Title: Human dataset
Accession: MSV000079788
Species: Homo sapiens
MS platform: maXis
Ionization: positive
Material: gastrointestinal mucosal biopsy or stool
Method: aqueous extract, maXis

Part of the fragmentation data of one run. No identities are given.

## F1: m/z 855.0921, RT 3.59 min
315.2021=100 216.1323=70 129.1012=40 498.2652=36 297.1920=34
226.1197=33 198.1221=30 115.0872=27 227.0976=25 576.3351=22
217.1377=21 540.3198=19 611.3530=19 199.1058=18 855.0930=18
480.7207=17 269.1294=16 227.1379=16 183.1493=15 593.7712=15
344.1924=14 256.1655=14 285.0199=14 137.0607=14 370.1735=14
577.2801=13 198.1674=13 437.2239=13 707.3263=13 595.3118=12
464.2368=12 67.0019=12 482.2777=12 429.2760=11 136.0613=11
212.1501=11

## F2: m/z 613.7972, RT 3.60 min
227.1014=100 129.1015=84 199.1047=40 183.1500=39 228.1687=32
210.1595=28 410.1211=25 210.0960=22 136.0611=21 358.9867=20
285.0199=20 212.1505=19 235.0143=19 394.6513=19 569.2936=19
231.0333=18 377.1529=18 216.0965=18 258.0858=18 453.9270=17
201.1230=17 544.2420=17 562.7604=17 208.1079=17 585.7809=17
155.0842=16 283.1431=16 130.1003=16 170.0853=16 173.1078=16
321.6750=16 405.2173=16 593.7620=16 277.1195=16 483.4266=16
339.1982=15

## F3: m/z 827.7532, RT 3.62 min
129.1018=100 226.1172=28 244.1284=20 240.1329=18 213.0858=17
217.0808=13 313.1858=12 185.0910=10 344.1251=8 619.3027=8
442.2269=8 183.1494=8 187.0705=8 102.0542=7 337.1496=7
258.1087=7 355.1596=7 216.1335=6 544.2055=6 130.1045=6
514.2610=6 209.0909=6 415.1652=5 211.1431=5 585.2497=5
325.1851=5 386.2041=5 187.1422=5 215.1371=4 230.1128=4
373.1699=4 308.1601=4 258.1450=4 748.3413=4 212.1008=4
247.0729=4

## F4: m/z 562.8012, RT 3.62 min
136.0756=100 129.1020=91 474.2717=46 199.1039=45 155.0786=40
197.1301=39 192.0992=29 351.1971=29 492.2783=28 230.1429=27
318.1438=26 110.0700=25 137.0780=24 283.1230=22 287.9464=21
304.1633=21 351.1707=20 438.2491=20 202.0902=20 249.0933=20
181.1385=19 169.1311=19 151.0907=17 346.6641=17 221.0880=17
237.1296=17 438.2203=16 120.0850=16 419.1940=15 493.2839=15
334.1332=15 393.2143=15 228.1000=15 395.2123=15 193.1019=15
215.1228=15

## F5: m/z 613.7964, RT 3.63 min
129.1016=100 199.1074=88 227.1013=60 155.0812=33 216.1335=28
183.1480=26 185.1611=24 110.0705=23 359.1409=23 341.1294=22
297.2215=21 325.2256=20 238.1182=20 258.0890=20 129.0607=19
505.7450=19 325.1598=19 593.7799=19 210.1581=18 240.0990=18
227.1297=17 136.0620=17 256.1617=17 230.0942=17 426.2585=17
161.0447=16 409.1192=16 484.1913=16 211.0692=15 488.2330=15
329.1596=15 297.1665=14 413.2635=14 199.1438=14 228.1720=14
527.2927=14

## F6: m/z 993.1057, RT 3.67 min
129.1011=100 226.1197=34 244.1306=25 544.2007=17 258.1047=16
826.9290=15 240.1348=14 363.1588=14 386.1964=13 355.1527=13
187.0714=12 258.1420=11 759.4354=11 416.1644=11 622.0258=10
700.8849=10 619.3021=10 950.5045=10 344.1271=10 183.1481=9
313.1886=9 373.1705=9 297.1463=9 986.5011=9 204.0807=9
219.0801=9 981.5826=9 245.1294=9 916.3757=9 778.3734=9
904.5027=9 254.1763=9 827.4206=9 216.1369=8 442.2249=8
551.8601=8

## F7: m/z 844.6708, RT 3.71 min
129.1010=100 216.1327=82 377.1464=47 315.1996=41 226.1179=33
297.1881=32 227.1028=28 198.1178=20 342.1733=20 383.2040=18
611.3626=17 240.0970=16 169.1327=16 199.1084=16 487.2201=16
594.3393=15 130.1032=15 427.4249=15 227.1433=14 217.1362=14
498.2625=14 359.1356=14 438.2346=13 199.1238=13 213.0839=13
269.1194=13 575.8230=13 609.2436=13 325.1507=12 572.2454=12
259.0980=12 233.0895=12 758.8436=12 189.0902=11 531.8947=11
282.1073=11

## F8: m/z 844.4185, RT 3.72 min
129.1013=100 315.2018=74 216.1316=70 227.0993=61 199.1075=56
226.1167=45 256.1631=34 198.1192=32 611.3523=28 230.1499=23
498.2654=22 199.1292=22 480.2527=21 477.2056=20 519.2870=19
269.1240=19 377.1451=19 287.2080=17 359.1376=17 115.0848=17
185.1259=16 540.3214=15 450.2053=14 297.1930=14 280.1667=14
418.7405=14 551.2433=13 583.7860=13 654.6886=13 102.0539=13
167.1248=13 203.0996=13 742.3370=13 111.0975=12 762.6535=12
562.7933=12

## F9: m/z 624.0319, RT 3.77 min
622.0286=100 540.0050=12 477.9884=4 558.0153=4 475.9925=3
393.9696=3 624.0322=2 413.9752=2 455.9858=2 415.9714=2
129.1017=2 541.0054=2 331.9527=1 351.9587=1 289.9416=1

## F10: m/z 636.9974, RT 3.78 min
601.3110=100 323.1698=92 226.1205=87 129.1004=86 199.1086=79
227.1024=76 155.0826=74 242.1876=68 369.1708=62 378.1960=58
602.0187=56 466.2258=56 250.1175=48 341.1824=47 116.0694=47
295.1720=44 468.2363=42 290.1701=41 110.0715=40 183.1126=39
252.1364=39 169.0978=39 272.1591=39 367.2094=39 383.7031=38
201.1201=37 224.1703=37 427.1646=37 433.2268=37 268.1264=36
173.1291=35 127.0848=34 379.1527=34 269.1682=33 378.7017=33
226.1506=32

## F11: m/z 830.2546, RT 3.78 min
129.1016=100 226.1163=30 213.0861=22 244.1287=20 183.1455=20
240.1319=18 258.1068=12 544.2061=12 185.0911=12 313.1862=11
187.0707=10 344.1270=10 355.1568=10 130.1055=9 102.0550=9
619.2985=9 216.1326=9 258.1442=9 159.0791=9 184.1074=9
211.1402=8 199.1052=8 337.1500=8 217.0820=8 585.2488=8
201.0843=7 195.1095=6 325.1843=6 227.0675=6 424.2150=6
240.0980=6 309.1564=6 586.2967=6 106.0475=6 313.1496=6
215.1377=6

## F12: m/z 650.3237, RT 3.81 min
356.1399=100 181.0960=97 156.0746=88 129.1031=87 209.0916=57
120.0796=54 110.0706=52 227.1027=49 226.1167=48 323.1675=45
428.2510=45 557.2921=45 452.2152=43 565.2966=42 456.7131=40
457.2097=40 467.1696=35 241.0805=33 259.0835=31 197.1320=30
258.1072=30 306.1442=30 230.1481=29 305.1570=26 324.1640=25
382.2172=25 506.2476=25 457.7065=25 387.1959=24 172.1111=24
300.1500=24 338.1349=23 358.1344=23 538.3062=23 199.1026=22
341.1834=22

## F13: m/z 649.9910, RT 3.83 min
356.1385=100 181.0964=69 156.0762=64 209.0911=58 120.0806=55
452.2135=51 456.7140=34 208.1063=33 323.1697=30 110.0683=27
259.0853=26 199.1053=25 212.1380=25 219.1448=24 565.2960=22
428.2446=22 453.2184=21 539.2749=20 537.2985=20 226.1177=19
440.2504=19 467.1665=18 198.1224=17 557.2894=16 129.1024=16
180.1117=14 307.1441=14 258.1054=14 282.1387=14 258.1479=14
230.1512=14 115.0846=13 424.2129=13 327.1670=13 470.2181=13
447.7130=13

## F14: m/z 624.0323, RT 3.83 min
622.0284=100 540.0048=12 477.9875=4 558.0146=3 475.9907=3
393.9694=3 455.9846=3 624.0323=2 413.9743=2 331.9514=2
415.9709=2 541.0062=1 351.9579=1

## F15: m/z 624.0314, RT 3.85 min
622.0288=100 540.0050=12 477.9875=5 558.0151=4 475.9915=3
393.9698=3 624.0295=2 455.9854=2 413.9751=2 415.9715=2
331.9525=1 541.0067=1 351.9586=1

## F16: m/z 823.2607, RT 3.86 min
129.1009=100 226.1166=34 213.0865=28 244.1268=20 327.1965=17
227.1024=15 549.2645=14 757.3169=14 114.0521=13 199.1009=13
240.1317=12 207.1114=12 130.1038=11 159.0787=11 187.0713=11
195.1109=11 531.1967=11 569.2559=10 120.0785=10 344.1281=10
530.1918=10 209.0898=10 318.1073=10 339.1708=10 500.2184=9
702.3614=9 186.0929=9 592.3112=9 184.1062=9 671.3663=9
715.3137=9 170.0425=8 203.0958=8 343.2307=8 360.2001=8
130.0488=8

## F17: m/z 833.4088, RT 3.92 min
129.1012=100 199.1067=52 216.1336=48 315.2004=37 227.0999=34
226.1176=30 297.1897=25 230.1509=23 198.1208=21 269.1242=20
316.2056=14 227.1266=14 256.1638=13 498.2664=13 611.3517=12
200.1110=11 343.2381=11 326.1766=10 244.1250=10 487.2267=9
499.2629=9 129.0638=9 155.0829=9 115.0864=9 101.0731=8
228.1384=8 325.1880=8 224.1031=8 228.1029=8 130.1060=8
540.3038=8 136.0744=7 217.1355=7 280.1638=7 381.1708=7
481.2333=7

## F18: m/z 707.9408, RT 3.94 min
129.1014=100 569.2520=44 120.0791=43 226.1150=43 213.0868=36
244.1283=24 187.0706=23 159.0757=19 215.1380=18 207.1114=18
240.1329=16 185.1271=16 157.1335=14 209.0929=14 130.1060=13
195.1105=13 314.1343=13 241.0887=12 643.2699=12 309.1891=12
344.1282=12 185.0906=11 102.0560=11 301.1581=11 357.1709=11
405.6732=11 213.1228=11 350.1336=11 197.1242=11 104.0517=10
315.1663=10 530.1904=10 241.1333=10 243.1339=10 557.2867=10
612.2885=10

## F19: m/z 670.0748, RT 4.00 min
622.0238=100 623.0329=56 129.1009=37 155.0823=27 199.1052=24
270.1442=19 217.0864=19 318.1399=18 325.2217=18 136.0729=17
265.1169=17 486.2497=17 540.0013=16 624.0328=16 602.0202=15
340.1763=14 279.1868=14 152.0580=14 424.2220=13 225.1405=13
391.1906=13 129.0616=13 388.6680=13 414.8773=13 626.3326=13
660.3670=13 245.1063=12 180.0794=12 208.1338=12 587.9094=12
256.1607=12 259.1552=12 283.1866=12 413.9735=12 506.2412=12
98.0616=12

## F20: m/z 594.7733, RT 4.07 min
136.0755=100 129.0998=62 223.1074=54 120.0816=52 199.0705=38
166.0847=38 267.1313=31 240.1324=30 116.0675=30 362.1323=30
251.0993=25 254.1485=20 447.1761=19 205.0958=19 358.2110=18
241.1169=18 316.1245=18 380.1448=18 334.1387=17 203.1172=17
259.1289=17 523.1988=17 339.2795=16 153.0621=16 257.1509=16
394.1563=15 429.2173=15 474.2141=15 525.2660=15 258.1624=14
106.9035=14 213.0857=14 255.1562=14 345.1703=14 136.1012=14
506.2565=14

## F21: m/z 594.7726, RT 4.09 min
136.0744=100 129.1012=47 166.0841=40 120.0797=38 223.1066=36
254.1485=34 240.1317=30 199.0707=26 267.1332=24 146.1281=22
152.0570=21 334.1375=21 397.2049=18 380.1454=18 382.2016=18
352.1520=17 137.0783=17 224.1101=16 523.2993=16 130.0480=16
251.1026=15 139.0498=15 187.1019=15 396.1978=14 279.1309=14
360.1590=14 377.1741=14 333.1527=13 205.0965=13 269.1097=13
241.1237=12 501.2710=12 227.1034=12 231.0967=12 400.2145=12
523.1989=12

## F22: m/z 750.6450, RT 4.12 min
740.3903=100 129.1018=86 370.6974=59 155.0818=56 492.2794=55
741.3930=47 169.1349=45 586.3176=35 136.0750=34 240.1318=34
393.2134=31 230.1491=30 438.2327=26 644.3448=25 258.1477=24
323.1725=24 643.3403=24 371.1966=24 127.0830=23 257.1555=23
250.1222=23 474.2740=22 199.1070=20 385.2070=19 268.1272=18
421.2233=18 589.3277=18 201.0674=18 394.2196=18 318.1419=18
197.1279=17 167.0799=17 493.2863=17 183.1500=16 298.1209=16
275.1691=16

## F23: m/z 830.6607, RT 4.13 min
129.1018=100 227.1031=64 755.3930=62 155.0806=53 199.1080=50
492.2787=49 658.3312=43 269.1366=42 169.1336=38 230.1451=37
323.1674=34 197.1259=32 547.2850=32 240.1284=30 237.1207=30
746.3666=29 379.1980=27 433.2305=27 549.2692=26 181.0963=25
378.2021=25 695.9673=25 643.3780=25 756.3938=24 622.0252=24
614.2433=23 713.9657=23 183.1464=23 227.1329=23 478.2572=23
312.1832=23 660.3781=23 295.1766=22 199.0740=22 290.1704=22
540.7790=22

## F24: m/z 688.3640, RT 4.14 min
129.1017=100 602.0170=77 169.1334=49 197.1286=46 658.3394=44
201.0672=40 424.2874=40 477.9873=32 290.1727=32 312.1537=32
136.0748=29 609.3058=26 378.1986=25 387.2038=25 427.1645=25
155.0811=24 419.1883=24 603.0230=23 318.1376=23 224.1395=23
181.1001=21 438.2494=21 547.2840=21 544.2574=21 648.9934=21
378.6927=21 582.0119=20 364.1744=20 623.0146=20 341.1842=19
466.2225=19 622.0272=19 443.7389=19 661.3735=18 127.0846=18
250.1186=18

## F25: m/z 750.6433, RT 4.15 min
129.1018=100 492.2807=91 740.3900=86 370.6967=84 741.3885=80
393.2105=71 230.1507=71 371.1950=56 155.0835=53 258.1462=45
147.1112=43 474.2720=39 227.1020=38 493.2836=38 197.1274=37
688.4055=35 169.1319=34 183.1494=34 674.8862=32 729.9316=32
136.0745=31 268.1270=29 265.1152=29 199.1091=28 312.1548=27
257.1618=26 173.1243=26 434.2060=26 547.2946=26 195.0791=26
237.1219=25 594.2946=25 587.3182=25 157.0951=25 329.2143=25
421.2236=25

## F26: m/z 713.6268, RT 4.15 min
197.1264=100 169.1339=56 129.1024=49 329.2185=45 201.0702=40
136.0758=39 155.0822=37 547.2856=35 296.1967=32 252.1338=30
167.0807=29 250.1166=29 230.1478=28 169.0939=28 438.2342=27
127.0883=27 312.1551=26 318.1447=26 601.3103=26 173.1281=25
227.1048=25 323.1671=25 492.7722=22 171.1097=22 199.1066=21
378.2041=20 415.7341=20 500.2703=20 185.0876=19 466.2369=19
543.2898=19 201.1242=19 147.0757=19 295.1731=19 433.2222=19
648.3257=19

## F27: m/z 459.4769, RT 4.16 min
136.0751=100 253.0919=64 120.0804=63 110.0708=61 382.1340=41
364.1278=34 181.1076=29 166.0866=22 119.0501=21 354.1382=16
365.1289=12 235.1152=12 235.0782=11 195.0875=10 237.1217=10
164.0802=10 121.0832=9 201.1257=9 245.0850=8 285.1351=8
149.0735=8 284.1440=8 131.0480=8 138.0697=8 211.1165=8
166.0617=7 180.0735=7 263.1000=7 225.0943=7 182.1095=7
302.1339=6 337.2107=6 379.2191=6 391.2126=6 381.1919=6
383.1369=6

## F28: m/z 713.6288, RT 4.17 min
129.1019=100 329.2181=76 197.1274=74 230.1491=69 169.1335=66
155.0794=57 318.1414=48 110.0713=45 268.1278=42 311.2051=37
254.1465=33 256.1639=33 199.1108=33 378.2000=33 312.1536=32
227.1012=31 189.0868=31 226.1160=29 185.0907=29 214.1542=28
378.7010=28 323.1730=26 419.1906=26 212.1378=25 660.3652=25
658.3351=24 196.1407=24 201.0675=24 250.1185=24 167.0785=23
383.1871=22 415.7391=22 601.3176=21 295.1762=21 706.3901=21
493.2681=21

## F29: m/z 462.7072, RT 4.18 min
136.0752=100 120.0804=91 253.0933=86 110.0717=83 382.1335=53
364.1237=48 166.0853=37 181.1090=24 237.1226=19 225.0992=16
121.0839=16 119.0491=15 383.1329=15 103.0512=11 137.0777=11
254.0940=11 235.0822=10 365.1235=10 167.0876=9 149.0570=8
459.2214=8 245.0736=8 346.1125=8 282.1439=7 129.1009=7
207.0895=7 197.1291=6 441.1963=6 340.1509=6 134.1051=5
149.0767=5 382.1874=5 199.0797=5 155.0723=5 224.1811=5
121.0402=5

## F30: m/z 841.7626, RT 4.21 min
169.1328=100 197.1280=64 129.1012=57 660.3687=47 661.3607=42
227.0992=38 136.0725=38 756.3823=36 755.3896=29 378.2071=29
424.2164=28 581.2802=27 322.1369=27 199.1043=26 632.3698=25
172.1053=24 492.2535=24 592.2957=24 543.7763=23 547.2859=22
549.2480=21 323.1767=21 386.2462=21 548.2996=21 110.0753=21
635.5447=21 652.3058=21 312.1554=20 318.1445=20 268.1339=20
302.1698=20 443.7404=19 524.5121=19 549.2993=19 341.1773=19
568.2845=19

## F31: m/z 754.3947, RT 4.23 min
129.1015=100 492.2791=92 658.3386=41 378.1984=40 136.0746=36
393.2129=34 323.1724=28 250.1161=27 199.1050=26 230.1487=26
688.3995=25 474.2692=25 155.0812=25 493.2825=25 378.7009=25
466.2266=23 120.0804=23 227.1013=22 169.1321=22 601.3172=21
268.1246=21 312.1542=20 660.3665=19 295.1719=18 192.1001=18
543.7655=17 267.1517=17 468.1930=17 185.0899=17 130.1061=16
197.1270=15 237.1208=15 265.1165=15 494.2834=15 401.1799=15
394.2146=14

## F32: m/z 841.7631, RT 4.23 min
169.1328=100 155.0817=55 660.3666=46 661.3806=36 197.1273=32
667.9741=28 378.2057=27 755.3933=25 170.1335=25 622.0235=24
403.2180=23 756.3959=22 286.1401=22 744.8796=22 198.1293=21
668.8257=20 745.8729=20 371.1809=20 629.5454=20 547.2877=20
603.2789=20 436.2187=19 385.2031=19 705.3593=18 227.0998=18
695.8206=18 228.1420=18 492.3113=17 776.3858=17 258.1050=17
807.5006=17 797.2980=17 318.1443=16 157.0931=16 491.0832=16
601.3227=16

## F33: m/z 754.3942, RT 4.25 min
492.2790=100 129.1015=96 393.2093=55 230.1491=53 378.1974=51
155.0807=45 474.2685=42 268.1283=38 378.7005=38 323.1699=37
547.2833=37 688.3978=36 601.3170=36 136.0747=35 493.2811=32
227.1009=30 658.3348=30 237.1214=29 201.0688=29 169.0968=27
169.1323=27 250.1165=27 312.1544=25 434.2010=25 318.1443=22
466.2259=22 173.1279=22 197.1289=21 265.1184=20 226.1178=20
127.0855=19 341.1830=19 689.4031=18 660.3713=18 438.2323=18
620.8198=17

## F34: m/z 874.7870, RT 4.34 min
197.1277=100 169.1331=47 129.1016=30 755.3891=28 296.1952=25
660.3702=24 642.3560=20 227.1020=17 466.2277=16 226.1173=15
856.4360=14 155.0787=14 170.1373=14 756.3884=13 198.1281=13
290.1663=12 312.1548=11 591.3254=10 440.2383=10 258.1386=9
438.2341=9 661.3663=9 433.2196=9 268.1281=8 776.0623=8
116.0706=8 278.1936=8 544.2635=8 427.1643=8 241.1323=7
323.1756=7 369.1911=7 318.1482=7 563.3123=7 720.8599=7
272.1580=7

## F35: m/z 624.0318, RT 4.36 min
622.0284=100 540.0047=12 477.9874=5 558.0152=4 475.9910=3
393.9689=3 455.9863=3 413.9751=2 624.0317=2 331.9530=2
415.9706=2 541.0067=2 351.9590=1 289.9413=1

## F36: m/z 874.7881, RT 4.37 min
197.1273=100 169.1331=63 755.3938=27 622.0274=22 129.1004=21
296.1913=19 466.2328=18 227.0981=18 413.1724=17 120.0788=17
419.1894=16 214.1558=16 642.3476=16 226.1167=16 318.1413=15
620.8057=15 198.1322=15 136.0766=14 385.2004=14 708.6810=14
199.1070=14 547.2855=14 620.8477=14 588.4395=14 756.3935=14
813.9525=13 858.4537=13 357.1320=13 621.8235=13 661.3869=13
380.2184=13 438.2282=13 775.5029=13 147.1093=13 577.1053=13
662.3807=12

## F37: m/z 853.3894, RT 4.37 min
465.1273=100 292.0768=57 408.1063=44 104.0528=42 305.0978=42
431.1411=41 536.1652=34 485.2342=32 466.1301=28 768.8846=25
256.1280=25 238.1172=23 235.0551=20 339.1656=19 258.0887=16
467.1248=15 467.2266=15 230.1124=15 201.0663=15 374.1993=14
402.2448=14 588.3021=14 432.1405=13 167.0817=13 769.8884=13
340.1713=12 357.1761=12 185.0892=12 335.1227=12 537.1672=12
701.3945=11 294.0716=11 403.2487=11 363.1123=11 157.0968=11
270.1401=11

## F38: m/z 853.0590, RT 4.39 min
465.1276=100 305.0971=64 292.0768=58 431.1392=51 408.1057=37
104.0521=35 768.8890=25 485.2350=21 536.1631=21 258.0883=20
374.2007=18 402.2445=18 238.1176=17 339.1655=16 235.0546=16
230.1122=16 256.1291=15 357.1739=15 363.1174=14 467.1240=13
185.0916=13 674.6686=13 306.1010=13 769.3890=13 167.0785=13
588.3065=13 174.0600=13 432.1434=12 701.3873=12 467.2253=12
374.1174=11 146.0635=10 466.1300=10 449.2116=10 293.0794=10
294.0756=10

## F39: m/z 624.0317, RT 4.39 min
622.0285=100 540.0046=10 477.9867=5 558.0154=3 393.9695=3
475.9922=3 455.9851=3 624.0314=2 413.9753=2 415.9708=2
331.9524=1 541.0068=1 351.9572=1 289.9421=1

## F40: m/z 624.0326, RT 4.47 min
622.0289=100 540.0041=15 477.9871=6 558.0139=5 393.9684=4
475.9911=4 455.9863=3 331.9519=3 413.9751=2 415.9709=2
624.0322=2 541.0067=2 289.9426=2 351.9580=1 269.9365=1
287.9471=1 353.9550=1
